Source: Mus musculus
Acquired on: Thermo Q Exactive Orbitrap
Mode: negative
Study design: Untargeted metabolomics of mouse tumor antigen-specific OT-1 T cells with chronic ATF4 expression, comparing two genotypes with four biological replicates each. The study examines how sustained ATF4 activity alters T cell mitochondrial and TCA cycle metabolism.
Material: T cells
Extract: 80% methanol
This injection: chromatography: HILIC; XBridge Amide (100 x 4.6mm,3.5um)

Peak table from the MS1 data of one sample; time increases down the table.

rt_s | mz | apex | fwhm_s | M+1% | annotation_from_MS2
477 | 92.035 | 5.5e5 | 22 | - |
478 | 141.017 | 6.1e6 | 12 | - |
483 | 87.009 | 1.2e6 | 39 | - |
485 | 141.017 | 7.1e6 | 7 | - |
485 | 75.009 | 1.4e6 | 15 | - |
485 | 96.970 | 1.1e6 | 178 | - |
487 | 116.972 | 6.9e5 | 146 | - |
488 | 111.020 | 9.0e5 | 8 | - |
492 | 148.044 | 1.4e6 | 244 | 4 |
494 | 89.022 | 5.6e5 | 50 | - |
494 | 92.035 | 5.4e5 | 10 | - |
495 | 141.017 | 7.5e6 | 12 | - |
497 | 89.025 | 7.8e7 | 29 | 0 |
497 | 117.019 | 3.1e6 | 25 | - |
497 | 215.033 | 7.6e5 | 20 | 8 |
499 | 111.020 | 1.1e6 | 232 | - | C4H3N2O2-
500 | 75.009 | 1.4e6 | 37 | - |
500 | 92.035 | 6.1e5 | 10 | - |
504 | 141.017 | 7.7e6 | 32 | - |
507 | 135.030 | 1.8e6 | 10 | - |
509 | 131.035 | 5.6e6 | 8 | 5 |
509 | 149.028 | 1.7e6 | 65 | - |
509 | 88.041 | 1.0e6 | 28 | - |
510 | 173.082 | 5.7e5 | 10 | - |
514 | 129.019 | 1.6e6 | 5 | 6 |
515 | 237.091 | 2.7e6 | 10 | 7 |
517 | 103.004 | 2.8e6 | 8 | 2 |
519 | 135.030 | 3.0e6 | 15 | 4 | Threonic acid, C4H8O5 [M-H]-
520 | 74.025 | 6.8e5 | 104 | - |
520 | 130.082 | 5.6e5 | 43 | - |
522 | 249.022 | 8.4e5 | 17 | 4 |
524 | 124.007 | 3.1e7 | 22 | 2 |
524 | 116.072 | 2.1e7 | 112 | - | C5H10NO2-
524 | 119.035 | 1.0e7 | 129 | - |
524 | 122.025 | 2.2e6 | 30 | - | C6H4NO2-
524 | 87.009 | 1.1e6 | 17 | - |
524 | 306.086 | 6.5e5 | 15 | 9 |
527 | 131.035 | 1.8e6 | 10 | - |
530 | 217.048 | 2.7e6 | 18 | 6 |
530 | 181.072 | 2.0e6 | 18 | 6 | C6H14O6 [M-H]-
530 | 87.009 | 1.2e6 | 10 | - |
534 | 114.056 | 7.1e6 | 20 | 6 |
534 | 61.018 | 7.4e5 | 13 | - |
535 | 89.025 | 7.5e7 | 27 | 0 |
535 | 117.019 | 2.0e6 | 18 | - |
535 | 75.009 | 1.3e6 | 12 | - |
537 | 116.072 | 2.1e7 | 34 | 0 | C5H10NO2-
537 | 161.046 | 9.1e5 | 12 | 5 |
537 | 92.035 | 5.9e5 | 37 | - |
539 | 215.033 | 5.1e5 | 20 | 6 |
540 | 89.025 | 7.0e7 | 7 | - |
540 | 122.025 | 2.1e6 | 27 | - |
542 | 88.041 | 1.1e6 | 23 | - |
547 | 145.014 | 1.6e6 | 8 | 6 |
549 | 61.018 | 9.5e5 | 18 | - |
550 | 60.017 | 2.2e6 | 154 | - |
552 | 92.035 | 5.4e5 | 17 | - |
555 | 117.019 | 9.4e6 | 10 | 3 |
557 | 145.051 | 7.9e5 | 25 | - |
559 | 122.025 | 2.0e6 | 8 | - |
562 | 115.004 | 5.1e6 | 17 | 4 |
564 | 87.009 | 1.2e6 | 34 | - |
569 | 75.009 | 1.3e6 | 47 | - |
569 | 131.035 | 8.7e5 | 15 | - |
572 | 173.009 | 4.2e6 | 10 | 5 | C6H5O6-
572 | 129.019 | 1.2e6 | 15 | - |
572 | 130.059 | 6.6e5 | 54 | - |
572 | 92.035 | 6.1e5 | 18 | - |
574 | 89.025 | 7.5e7 | 25 | 0 |
576 | 116.072 | 2.1e7 | 13 | - |
576 | 117.019 | 5.8e6 | 8 | 3 |
576 | 88.041 | 1.5e6 | 32 | - |
576 | 149.028 | 1.3e6 | 147 | - |
576 | 130.091 | 5.1e5 | 142 | - |
577 | 130.083 | 5.2e5 | 50 | - |
581 | 108.012 | 1.3e6 | 13 | 3 |
581 | 131.035 | 7.7e5 | 8 | - |
582 | 87.009 | 1.2e6 | 15 | - |
582 | 89.028 | 5.2e5 | 17 | 8 |
586 | 60.017 | 2.1e6 | 5 | - |
586 | 89.022 | 6.3e5 | 37 | - |
587 | 92.035 | 5.9e5 | 13 | - |
589 | 130.051 | 3.9e6 | 18 | 4 |
591 | 147.030 | 6.7e6 | 17 | 5 | C5H7O5-
591 | 88.041 | 2.7e6 | 18 | 3 |
596 | 61.018 | 8.6e5 | 17 | - |
597 | 129.019 | 1.0e6 | 17 | - |
599 | 173.009 | 3.5e6 | 8 | 4 |
599 | 131.035 | 5.7e5 | 12 | - |
601 | 60.017 | 2.2e6 | 27 | 1 |
601 | 92.035 | 6.7e5 | 23 | - |
602 | 122.025 | 2.2e6 | 32 | 8 | C6H4NO2-
606 | 114.056 | 9.3e5 | 58 | - | C5H8NO2-
606 | 118.051 | 7.7e5 | 52 | 7 |
607 | 130.092 | 5.5e5 | 291 | - |
611 | 87.009 | 1.4e6 | 27 | - |
611 | 133.009 | 5.8e5 | 17 | - |
612 | 89.025 | 8.2e7 | 23 | - |
612 | 74.025 | 2.1e6 | 10 | - |
612 | 133.009 | 6.1e5 | 22 | - |
614 | 133.014 | 8.1e7 | 27 | 5 | C4H5O5-
614 | 115.004 | 2.6e6 | 25 | - |
616 | 133.019 | 6.0e5 | 25 | - |
617 | 88.041 | 1.6e6 | 18 | - | C3H6NO2-
619 | 61.018 | 9.2e5 | 8 | - |
621 | 92.035 | 6.0e5 | 7 | - |
622 | 74.025 | 2.6e6 | 15 | 2 |
622 | 130.051 | 5.9e5 | 73 | - |
624 | 89.025 | 7.6e7 | 12 | - |
624 | 306.076 | 5.3e6 | 15 | 10 |
624 | 130.059 | 6.5e5 | 113 | - |
626 | 146.046 | 1.8e7 | 17 | 5 | C5H8NO4-
626 | 164.072 | 5.7e6 | 319 | - | C9H11NO2 [M-H]-
626 | 131.091 | 4.8e6 | 266 | - |
626 | 130.082 | 5.4e5 | 58 | - |
629 | 89.027 | 5.4e5 | 25 | - |
631 | 89.025 | 7.7e7 | 13 | - |
631 | 122.025 | 2.3e6 | 12 | - | C6H4NO2-
631 | 87.009 | 1.2e6 | 12 | - |
631 | 117.075 | 1.1e6 | 281 | - |
634 | 74.025 | 1.3e6 | 15 | - |
642 | 89.025 | 7.6e7 | 5 | 0 |
642 | 96.970 | 8.8e5 | 48 | - |
644 | 122.025 | 2.2e6 | 13 | - |
644 | 104.035 | 1.6e6 | 13 | 3 |
644 | 87.009 | 1.3e6 | 23 | - |
644 | 558.066 | 7.1e5 | 13 | 19 |
646 | 132.030 | 4.6e6 | 17 | 5 | C4H7NO4 [M-H]-
647 | 103.040 | 8.7e5 | 293 | - | C4H7O3-
649 | 92.035 | 6.4e5 | 20 | - |
651 | 131.046 | 7.6e6 | 17 | 4 |
654 | 119.035 | 1.1e7 | 181 | - |
654 | 214.049 | 5.3e5 | 17 | 6 |
656 | 75.009 | 1.3e6 | 20 | - |
657 | 606.075 | 2.0e6 | 13 | 19 |
659 | 89.025 | 7.5e7 | 28 | - |
659 | 122.025 | 2.4e6 | 12 | - | C6H4NO2-
659 | 92.035 | 6.4e5 | 18 | - |
659 | 302.533 | 5.3e5 | 13 | 23 |
661 | 255.233 | 5.3e5 | 673 | - |
664 | 87.009 | 1.2e6 | 8 | - |
664 | 132.075 | 5.1e5 | 76 | - |
671 | 117.019 | 1.0e6 | 38 | - | C4H5O4-
672 | 75.009 | 1.2e6 | 22 | - |
674 | 89.025 | 7.7e7 | 17 | 0 |
676 | 148.044 | 1.4e6 | 79 | - |
676 | 239.077 | 1.1e6 | 18 | 8 |
676 | 92.035 | 6.4e5 | 7 | - |
677 | 130.087 | 7.8e7 | 350 | - |
677 | 116.072 | 2.4e7 | 112 | - | C5H10NO2-
681 | 96.960 | 1.5e6 | 13 | - |
682 | 156.991 | 5.9e7 | 22 | 4 |
682 | 254.968 | 1.9e6 | 17 | 7 |
682 | 187.001 | 1.9e6 | 22 | - |
682 | 132.946 | 1.5e6 | 20 | - |
682 | 148.061 | 8.3e5 | 746 | - | C5H10NO4-
682 | 352.945 | 6.1e5 | 15 | - |
682 | 228.064 | 6.1e5 | 20 | 9 |
682 | 142.975 | 6.0e5 | 22 | - |
682 | 89.113 | 5.5e5 | 7 | - |
687 | 61.018 | 1.0e6 | 134 | - |
689 | 141.017 | 3.9e7 | 5 | 4 |
689 | 662.104 | 5.5e5 | 15 | 27 |
689 | 565.049 | 5.2e5 | 12 | 16 |
691 | 89.025 | 6.8e7 | 33 | 0 |
691 | 60.017 | 2.4e6 | 110 | - |
691 | 336.971 | 6.1e5 | 8 | 12 |
691 | 130.083 | 5.1e5 | 43 | - |
692 | 179.038 | 1.6e6 | 15 | 5 |
694 | 238.994 | 3.4e6 | 18 | 6 |
694 | 141.010 | 1.3e6 | 12 | - |
694 | 278.986 | 5.3e5 | 13 | - |
697 | 320.997 | 3.6e6 | 30 | 9 |
697 | 403.000 | 2.5e6 | 34 | 11 |
697 | 141.193 | 1.5e6 | 13 | - |
699 | 116.972 | 4.0e6 | 16 | 2 |
699 | 131.091 | 3.6e6 | 10 | - |
699 | 141.011 | 2.2e6 | 13 | - |
699 | 485.003 | 1.5e6 | 41 | 13 |
701 | 141.061 | 8.8e5 | 16 | - |
701 | 140.973 | 5.4e5 | 15 | - |
702 | 116.973 | 3.9e6 | 11 | 2 |
704 | 140.840 | 1.3e6 | 15 | - |
704 | 198.976 | 8.9e5 | 59 | - |
706 | 253.031 | 1.9e6 | 75 | - |
706 | 567.007 | 1.0e6 | 49 | 23 |
706 | 649.012 | 7.9e5 | 49 | - |
707 | 171.028 | 9.5e6 | 79 | - |
707 | 121.030 | 2.7e6 | 62 | - |
714 | 141.036 | 6.0e5 | 10 | 13 |
715 | 140.972 | 1.3e6 | 41 | - |
715 | 280.978 | 9.2e5 | 64 | - |
720 | 141.036 | 6.7e5 | 31 | - |
722 | 89.025 | 4.2e7 | 25 | - |
722 | 129.056 | 4.8e6 | 10 | - |
724 | 143.021 | 2.8e6 | 79 | - |
724 | 116.972 | 2.7e6 | 23 | - |
725 | 141.193 | 2.4e6 | 8 | - |
725 | 140.840 | 1.7e6 | 15 | - |
725 | 335.034 | 1.1e6 | 72 | - |
